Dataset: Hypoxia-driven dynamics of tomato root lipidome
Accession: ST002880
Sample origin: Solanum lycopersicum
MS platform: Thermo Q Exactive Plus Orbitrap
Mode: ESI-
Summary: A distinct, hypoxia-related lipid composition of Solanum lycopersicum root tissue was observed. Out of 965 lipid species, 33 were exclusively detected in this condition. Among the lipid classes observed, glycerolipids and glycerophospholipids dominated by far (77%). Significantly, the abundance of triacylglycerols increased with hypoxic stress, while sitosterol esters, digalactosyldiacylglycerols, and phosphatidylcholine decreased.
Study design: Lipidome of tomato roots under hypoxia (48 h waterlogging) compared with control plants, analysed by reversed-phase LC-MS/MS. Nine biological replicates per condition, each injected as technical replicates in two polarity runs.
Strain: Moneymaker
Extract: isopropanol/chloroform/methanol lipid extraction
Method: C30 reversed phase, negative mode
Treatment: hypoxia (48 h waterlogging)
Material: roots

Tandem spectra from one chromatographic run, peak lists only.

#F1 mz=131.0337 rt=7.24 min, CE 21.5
|| Product m/z || intensity (%) ||
|| 85.064 || 11 ||
|| 87.044 || 31 ||
|| 98.938 || 10 ||
|| 99.924 || 40 ||
|| 113.925 || 100 ||
|| 131.034 || 11 ||

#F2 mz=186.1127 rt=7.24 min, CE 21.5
|| Product m/z || intensity (%) ||
|| 115.919 || 3 ||
|| 125.096 || 64 ||
|| 127.889 || 3 ||
|| 139.888 || 3 ||
|| 141.904 || 3 ||
|| 142.897 || 8 ||
|| 158.892 || 14 ||
|| 186.113 || 100 ||

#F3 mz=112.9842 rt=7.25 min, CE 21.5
|| Product m/z || intensity (%) ||
|| 68.994 || 100 ||
|| 112.984 || 10 ||

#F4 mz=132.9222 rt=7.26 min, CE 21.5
|| Product m/z || intensity (%) ||
|| 100.932 || 8 ||
|| 115.919 || 100 ||
|| 116.920 || 4 ||
|| 132.922 || 18 ||

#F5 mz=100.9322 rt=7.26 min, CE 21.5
|| Product m/z || intensity (%) ||
|| 70.368 || 3 ||
|| 100.932 || 100 ||

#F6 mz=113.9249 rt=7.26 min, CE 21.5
|| Product m/z || intensity (%) ||
|| 59.049 || 1 ||
|| 68.994 || 21 ||
|| 69.998 || 23 ||
|| 97.930 || 12 ||
|| 113.925 || 100 ||

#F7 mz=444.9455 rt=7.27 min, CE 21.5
|| Product m/z || intensity (%) ||
|| 70.652 || 43 ||
|| 70.656 || 100 ||
|| 85.609 || 19 ||
|| 88.832 || 17 ||
|| 119.377 || 19 ||
|| 148.388 || 18 ||
|| 200.850 || 26 ||
|| 438.404 || 23 ||

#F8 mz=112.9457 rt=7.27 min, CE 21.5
|| Product m/z || intensity (%) ||
|| 68.994 || 100 ||

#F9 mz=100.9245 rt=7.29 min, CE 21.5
|| Product m/z || intensity (%) ||
|| 99.924 || 29 ||
|| 100.903 || 1 ||
|| 100.925 || 30 ||
|| 100.932 || 100 ||
|| 100.964 || 1 ||

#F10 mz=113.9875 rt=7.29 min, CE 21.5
|| Product m/z || intensity (%) ||
|| 68.994 || 100 ||
|| 69.998 || 77 ||
|| 70.022 || 31 ||
|| 97.930 || 57 ||
|| 113.988 || 12 ||

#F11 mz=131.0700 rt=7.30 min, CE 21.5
|| Product m/z || intensity (%) ||
|| 85.064 || 10 ||
|| 87.044 || 19 ||
|| 98.938 || 6 ||
|| 99.924 || 39 ||
|| 113.925 || 100 ||
|| 131.070 || 21 ||

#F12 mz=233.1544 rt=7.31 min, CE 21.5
|| Product m/z || intensity (%) ||
|| 83.049 || 2 ||
|| 159.065 || 2 ||
|| 216.763 || 1 ||
|| 233.154 || 100 ||

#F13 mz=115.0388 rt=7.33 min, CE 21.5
|| Product m/z || intensity (%) ||
|| 68.994 || 9 ||
|| 97.930 || 10 ||
|| 99.924 || 100 ||

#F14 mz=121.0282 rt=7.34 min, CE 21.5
|| Product m/z || intensity (%) ||
|| 94.028 || 5 ||
|| 121.028 || 100 ||

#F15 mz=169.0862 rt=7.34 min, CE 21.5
|| Product m/z || intensity (%) ||
|| 55.017 || 5 ||
|| 71.049 || 8 ||
|| 71.883 || 4 ||
|| 88.089 || 4 ||
|| 93.859 || 4 ||
|| 97.064 || 4 ||
|| 125.059 || 8 ||
|| 125.096 || 100 ||
|| 169.086 || 40 ||

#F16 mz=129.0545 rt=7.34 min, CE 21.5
|| Product m/z || intensity (%) ||
|| 84.937 || 36 ||
|| 84.983 || 20 ||
|| 85.028 || 65 ||
|| 99.924 || 100 ||
|| 104.907 || 14 ||
|| 129.054 || 32 ||

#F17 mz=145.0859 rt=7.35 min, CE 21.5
|| Product m/z || intensity (%) ||
|| 69.905 || 3 ||
|| 69.909 || 11 ||
|| 83.049 || 2 ||
|| 99.924 || 6 ||
|| 100.932 || 79 ||
|| 101.059 || 2 ||
|| 101.932 || 11 ||
|| 115.919 || 100 ||
|| 116.919 || 12 ||
|| 116.927 || 4 ||
|| 145.085 || 3 ||

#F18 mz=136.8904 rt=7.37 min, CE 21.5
|| Product m/z || intensity (%) ||
|| 93.033 || 10 ||
|| 94.028 || 2 ||
|| 136.891 || 100 ||

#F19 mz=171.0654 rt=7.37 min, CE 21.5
|| Product m/z || intensity (%) ||
|| 71.049 || 33 ||
|| 109.064 || 10 ||
|| 111.080 || 9 ||
|| 127.075 || 100 ||
|| 127.111 || 17 ||
|| 171.066 || 35 ||

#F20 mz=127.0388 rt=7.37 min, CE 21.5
|| Product m/z || intensity (%) ||
|| 56.566 || 30 ||
|| 59.687 || 37 ||
|| 70.816 || 93 ||
|| 70.820 || 100 ||
|| 82.549 || 27 ||
|| 83.049 || 74 ||
|| 93.319 || 30 ||
|| 99.931 || 30 ||
|| 127.039 || 37 ||

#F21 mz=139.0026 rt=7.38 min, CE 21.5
|| Product m/z || intensity (%) ||
|| 111.007 || 91 ||
|| 139.003 || 100 ||

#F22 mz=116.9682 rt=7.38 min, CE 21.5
|| Product m/z || intensity (%) ||
|| 99.924 || 100 ||
|| 100.924 || 14 ||
|| 116.966 || 5 ||

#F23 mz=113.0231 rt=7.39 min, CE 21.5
|| Product m/z || intensity (%) ||
|| 68.994 || 100 ||

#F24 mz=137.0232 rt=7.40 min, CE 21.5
|| Product m/z || intensity (%) ||
|| 59.911 || 9 ||
|| 93.033 || 79 ||
|| 99.924 || 11 ||
|| 137.023 || 100 ||

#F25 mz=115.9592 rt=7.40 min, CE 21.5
|| Product m/z || intensity (%) ||
|| 70.871 || 12 ||
|| 99.924 || 100 ||

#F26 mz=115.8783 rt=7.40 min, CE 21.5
|| Product m/z || intensity (%) ||
|| 70.302 || 14 ||
|| 99.924 || 100 ||

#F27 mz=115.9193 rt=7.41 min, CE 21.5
|| Product m/z || intensity (%) ||
|| 70.485 || 1 ||
|| 70.489 || 1 ||
|| 97.930 || 1 ||
|| 99.924 || 11 ||
|| 115.919 || 100 ||

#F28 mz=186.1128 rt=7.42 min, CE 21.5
|| Product m/z || intensity (%) ||
|| 56.934 || 2 ||
|| 125.096 || 62 ||
|| 127.888 || 3 ||
|| 139.888 || 3 ||
|| 141.904 || 3 ||
|| 142.095 || 2 ||
|| 142.897 || 5 ||
|| 158.892 || 10 ||
|| 169.086 || 3 ||
|| 186.113 || 100 ||

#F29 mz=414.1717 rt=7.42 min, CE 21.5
|| Product m/z || intensity (%) ||
|| 76.103 || 3 ||
|| 99.924 || 53 ||
|| 100.932 || 13 ||
|| 115.919 || 38 ||
|| 116.927 || 4 ||
|| 144.922 || 43 ||
|| 242.764 || 3 ||
|| 369.125 || 4 ||
|| 369.174 || 100 ||
|| 369.222 || 4 ||
|| 387.808 || 3 ||

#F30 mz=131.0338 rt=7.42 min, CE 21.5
|| Product m/z || intensity (%) ||
|| 85.064 || 13 ||
|| 87.044 || 29 ||
|| 98.938 || 8 ||
|| 99.924 || 39 ||
|| 113.925 || 100 ||
|| 131.034 || 16 ||

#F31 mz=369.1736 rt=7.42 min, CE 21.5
|| Product m/z || intensity (%) ||
|| 115.919 || 1 ||
|| 116.927 || 6 ||
|| 233.166 || 1 ||
|| 295.181 || 2 ||
|| 325.184 || 1 ||
|| 369.174 || 100 ||

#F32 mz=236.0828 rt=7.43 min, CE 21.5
|| Product m/z || intensity (%) ||
|| 91.930 || 25 ||
|| 103.919 || 62 ||
|| 107.925 || 18 ||
|| 111.873 || 16 ||
|| 128.074 || 17 ||
|| 145.931 || 22 ||
|| 174.009 || 30 ||
|| 176.024 || 100 ||
|| 178.040 || 96 ||
|| 190.928 || 17 ||
|| 236.085 || 28 ||

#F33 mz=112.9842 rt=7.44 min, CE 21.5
|| Product m/z || intensity (%) ||
|| 68.994 || 100 ||
|| 112.984 || 10 ||

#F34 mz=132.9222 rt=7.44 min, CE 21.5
|| Product m/z || intensity (%) ||
|| 100.932 || 9 ||
|| 115.919 || 100 ||
|| 116.919 || 5 ||
|| 132.922 || 21 ||

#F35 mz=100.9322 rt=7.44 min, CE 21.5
|| Product m/z || intensity (%) ||
|| 70.365 || 1 ||
|| 70.369 || 1 ||
|| 100.932 || 100 ||

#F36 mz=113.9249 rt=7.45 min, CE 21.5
|| Product m/z || intensity (%) ||
|| 68.994 || 34 ||
|| 69.998 || 28 ||
|| 97.930 || 9 ||
|| 109.866 || 1 ||
|| 113.925 || 100 ||

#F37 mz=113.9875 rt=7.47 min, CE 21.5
|| Product m/z || intensity (%) ||
|| 57.033 || 3 ||
|| 68.994 || 100 ||
|| 69.998 || 89 ||
|| 96.892 || 2 ||
|| 97.930 || 30 ||
|| 113.988 || 17 ||

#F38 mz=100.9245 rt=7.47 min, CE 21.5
|| Product m/z || intensity (%) ||
|| 99.924 || 32 ||
|| 100.900 || 1 ||
|| 100.925 || 27 ||
|| 100.932 || 100 ||
|| 100.966 || 1 ||

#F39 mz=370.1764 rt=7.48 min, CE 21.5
|| Product m/z || intensity (%) ||
|| 70.926 || 3 ||
|| 70.930 || 1 ||
|| 99.924 || 34 ||
|| 116.927 || 3 ||
|| 117.927 || 2 ||
|| 296.183 || 1 ||
|| 326.186 || 1 ||
|| 370.176 || 100 ||

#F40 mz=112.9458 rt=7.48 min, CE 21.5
|| Product m/z || intensity (%) ||
|| 68.994 || 100 ||

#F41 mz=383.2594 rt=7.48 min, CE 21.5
|| Product m/z || intensity (%) ||
|| 72.971 || 2 ||
|| 84.102 || 2 ||
|| 153.944 || 2 ||
|| 154.079 || 2 ||
|| 163.112 || 2 ||
|| 207.139 || 2 ||
|| 220.213 || 2 ||
|| 383.259 || 100 ||

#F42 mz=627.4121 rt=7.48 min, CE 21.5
|| Product m/z || intensity (%) ||
|| 52.993 || 4 ||
|| 71.046 || 19 ||
|| 71.050 || 10 ||
|| 86.959 || 4 ||
|| 93.078 || 3 ||
|| 98.046 || 4 ||
|| 111.080 || 4 ||
|| 163.078 || 4 ||
|| 255.235 || 6 ||
|| 343.078 || 4 ||
|| 389.184 || 8 ||
|| 471.335 || 8 ||
|| 499.365 || 6 ||
|| 543.599 || 5 ||
|| 546.844 || 5 ||
|| 627.410 || 100 ||

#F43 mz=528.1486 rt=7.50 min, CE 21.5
|| Product m/z || intensity (%) ||
|| 99.924 || 89 ||
|| 158.975 || 16 ||
|| 199.850 || 66 ||
|| 200.858 || 100 ||
|| 258.900 || 16 ||
|| 288.732 || 10 ||
|| 289.018 || 10 ||
|| 369.176 || 54 ||
|| 377.964 || 9 ||
|| 406.859 || 10 ||
|| 431.198 || 11 ||
|| 469.099 || 13 ||

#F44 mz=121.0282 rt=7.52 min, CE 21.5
|| Product m/z || intensity (%) ||
|| 70.031 || 2 ||
|| 94.028 || 3 ||
|| 106.005 || 2 ||
|| 121.028 || 100 ||

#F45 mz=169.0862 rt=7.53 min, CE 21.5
|| Product m/z || intensity (%) ||
|| 65.069 || 3 ||
|| 71.049 || 10 ||
|| 79.068 || 4 ||
|| 80.075 || 4 ||
|| 97.065 || 6 ||
|| 123.081 || 5 ||
|| 125.060 || 7 ||
|| 125.096 || 100 ||
|| 169.086 || 41 ||

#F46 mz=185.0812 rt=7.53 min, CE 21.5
|| Product m/z || intensity (%) ||
|| 123.080 || 13 ||
|| 125.096 || 20 ||
|| 138.890 || 8 ||
|| 139.888 || 8 ||
|| 140.867 || 11 ||
|| 140.898 || 40 ||
|| 141.091 || 100 ||
|| 156.894 || 74 ||
|| 185.081 || 70 ||

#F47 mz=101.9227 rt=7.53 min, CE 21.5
|| Product m/z || intensity (%) ||
|| 99.924 || 100 ||
|| 101.923 || 58 ||

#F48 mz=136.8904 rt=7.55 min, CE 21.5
|| Product m/z || intensity (%) ||
|| 93.033 || 8 ||
|| 93.044 || 1 ||
|| 99.924 || 1 ||
|| 136.891 || 100 ||

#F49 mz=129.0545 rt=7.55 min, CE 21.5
|| Product m/z || intensity (%) ||
|| 54.019 || 19 ||
|| 57.033 || 18 ||
|| 67.074 || 17 ||
|| 71.046 || 87 ||
|| 71.050 || 34 ||
|| 72.970 || 18 ||
|| 82.946 || 18 ||
|| 84.937 || 19 ||
|| 85.028 || 66 ||
|| 99.924 || 100 ||
|| 129.054 || 48 ||

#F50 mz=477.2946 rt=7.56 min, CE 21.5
|| Product m/z || intensity (%) ||
|| 163.032 || 100 ||
|| 477.293 || 2 ||

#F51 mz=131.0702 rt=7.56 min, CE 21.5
|| Product m/z || intensity (%) ||
|| 70.066 || 35 ||
|| 79.021 || 4 ||
|| 85.064 || 10 ||
|| 87.044 || 27 ||
|| 98.938 || 5 ||
|| 99.924 || 42 ||
|| 113.925 || 100 ||
|| 131.070 || 21 ||

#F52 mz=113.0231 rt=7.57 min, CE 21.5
|| Product m/z || intensity (%) ||
|| 68.994 || 100 ||

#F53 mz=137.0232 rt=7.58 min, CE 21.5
|| Product m/z || intensity (%) ||
|| 93.033 || 87 ||
|| 93.044 || 13 ||
|| 137.023 || 100 ||

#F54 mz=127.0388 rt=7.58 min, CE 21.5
|| Product m/z || intensity (%) ||
|| 83.049 || 100 ||
|| 86.909 || 33 ||
|| 127.039 || 67 ||

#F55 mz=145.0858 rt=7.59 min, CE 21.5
|| Product m/z || intensity (%) ||
|| 99.924 || 6 ||
|| 100.932 || 70 ||
|| 101.059 || 4 ||
|| 101.932 || 9 ||
|| 115.919 || 100 ||
|| 116.919 || 12 ||
|| 116.927 || 5 ||

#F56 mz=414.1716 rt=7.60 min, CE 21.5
|| Product m/z || intensity (%) ||
|| 99.924 || 62 ||
|| 100.932 || 13 ||
|| 115.919 || 33 ||
|| 116.927 || 3 ||
|| 144.922 || 46 ||
|| 369.174 || 100 ||

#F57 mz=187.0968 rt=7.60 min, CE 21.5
|| Product m/z || intensity (%) ||
|| 59.012 || 1 ||
|| 98.938 || 2 ||
|| 113.925 || 1 ||
|| 115.919 || 2 ||
|| 125.096 || 45 ||
|| 126.099 || 3 ||
|| 142.897 || 5 ||
|| 143.070 || 2 ||
|| 143.898 || 9 ||
|| 158.892 || 12 ||
|| 159.893 || 16 ||
|| 169.086 || 1 ||
|| 187.097 || 100 ||

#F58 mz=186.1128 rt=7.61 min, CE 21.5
|| Product m/z || intensity (%) ||
|| 125.096 || 64 ||
|| 127.888 || 3 ||
|| 139.889 || 3 ||
|| 141.127 || 3 ||
|| 141.904 || 4 ||
|| 142.094 || 4 ||
|| 142.897 || 5 ||
|| 143.070 || 3 ||
|| 158.892 || 14 ||
|| 172.834 || 3 ||
|| 186.113 || 100 ||

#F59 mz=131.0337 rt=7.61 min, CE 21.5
|| Product m/z || intensity (%) ||
|| 85.064 || 12 ||
|| 87.044 || 28 ||
|| 98.938 || 5 ||
|| 99.924 || 23 ||
|| 113.023 || 5 ||
|| 113.925 || 100 ||
|| 131.034 || 13 ||

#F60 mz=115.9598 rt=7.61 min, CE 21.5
|| Product m/z || intensity (%) ||
|| 69.369 || 13 ||
|| 99.924 || 100 ||

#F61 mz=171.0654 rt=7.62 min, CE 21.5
|| Product m/z || intensity (%) ||
|| 69.019 || 6 ||
|| 74.030 || 7 ||
|| 127.075 || 100 ||
|| 128.034 || 7 ||
|| 171.065 || 40 ||

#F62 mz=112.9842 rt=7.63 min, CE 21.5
|| Product m/z || intensity (%) ||
|| 68.994 || 100 ||
|| 112.984 || 9 ||

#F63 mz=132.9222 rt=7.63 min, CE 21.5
|| Product m/z || intensity (%) ||
|| 100.932 || 9 ||
|| 115.919 || 100 ||
|| 116.920 || 4 ||
|| 132.922 || 20 ||

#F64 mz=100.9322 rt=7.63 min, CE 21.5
|| Product m/z || intensity (%) ||
|| 99.924 || 25 ||
|| 100.898 || 1 ||
|| 100.925 || 21 ||
|| 100.932 || 100 ||
|| 100.963 || 1 ||

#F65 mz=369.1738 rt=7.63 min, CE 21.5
|| Product m/z || intensity (%) ||
|| 99.925 || 1 ||
|| 115.919 || 1 ||
|| 116.927 || 6 ||
|| 233.166 || 1 ||
|| 295.182 || 1 ||
|| 325.184 || 1 ||
|| 369.174 || 100 ||

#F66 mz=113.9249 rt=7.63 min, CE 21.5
|| Product m/z || intensity (%) ||
|| 53.010 || 1 ||
|| 59.049 || 1 ||
|| 68.994 || 35 ||
|| 69.998 || 35 ||
|| 70.028 || 1 ||
|| 97.930 || 10 ||
|| 113.925 || 100 ||

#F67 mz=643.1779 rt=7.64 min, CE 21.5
|| Product m/z || intensity (%) ||
|| 52.901 || 4 ||
|| 99.925 || 5 ||
|| 100.932 || 20 ||
|| 115.919 || 56 ||
|| 158.974 || 100 ||
|| 160.894 || 5 ||
|| 189.023 || 5 ||
|| 404.197 || 6 ||
|| 515.037 || 6 ||

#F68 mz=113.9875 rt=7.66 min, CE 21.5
|| Product m/z || intensity (%) ||
|| 57.033 || 2 ||
|| 59.049 || 2 ||
|| 68.994 || 100 ||
|| 69.998 || 92 ||
|| 97.930 || 27 ||
|| 113.988 || 18 ||

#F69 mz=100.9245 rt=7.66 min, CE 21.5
|| Product m/z || intensity (%) ||
|| 99.924 || 27 ||
|| 100.898 || 1 ||
|| 100.925 || 24 ||
|| 100.932 || 100 ||
|| 100.963 || 1 ||

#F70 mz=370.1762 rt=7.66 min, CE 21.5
|| Product m/z || intensity (%) ||
|| 70.075 || 8 ||
|| 92.119 || 1 ||
|| 99.924 || 37 ||
|| 116.927 || 4 ||
|| 117.927 || 1 ||
|| 200.992 || 1 ||
|| 234.167 || 1 ||
|| 290.952 || 1 ||
|| 296.186 || 1 ||
|| 326.187 || 1 ||
|| 368.103 || 1 ||
|| 370.176 || 100 ||

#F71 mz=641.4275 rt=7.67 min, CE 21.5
|| Product m/z || intensity (%) ||
|| 70.878 || 2 ||
|| 111.080 || 3 ||
|| 115.919 || 2 ||
|| 158.974 || 5 ||
|| 159.065 || 3 ||
|| 172.856 || 2 ||
|| 173.081 || 4 ||
|| 187.096 || 2 ||
|| 255.233 || 4 ||
|| 270.855 || 2 ||
|| 340.107 || 2 ||
|| 348.023 || 2 ||
|| 403.199 || 8 ||
|| 471.334 || 7 ||
|| 485.347 || 6 ||
|| 499.363 || 7 ||
|| 561.534 || 2 ||
|| 641.427 || 100 ||

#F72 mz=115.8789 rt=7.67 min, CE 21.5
|| Product m/z || intensity (%) ||
|| 99.924 || 100 ||
|| 115.880 || 6 ||

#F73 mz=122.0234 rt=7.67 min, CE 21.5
|| Product m/z || intensity (%) ||
|| 51.566 || 5 ||
|| 58.645 || 5 ||
|| 58.729 || 4 ||
|| 61.249 || 5 ||
|| 71.190 || 15 ||
|| 71.195 || 10 ||
|| 71.198 || 10 ||
|| 78.381 || 4 ||
|| 94.028 || 30 ||
|| 114.508 || 5 ||
|| 122.024 || 100 ||

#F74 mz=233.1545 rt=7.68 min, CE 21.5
|| Product m/z || intensity (%) ||
|| 83.049 || 1 ||
|| 119.924 || 1 ||
|| 141.928 || 1 ||
|| 153.038 || 1 ||
|| 159.065 || 1 ||
|| 187.965 || 1 ||
|| 233.154 || 100 ||
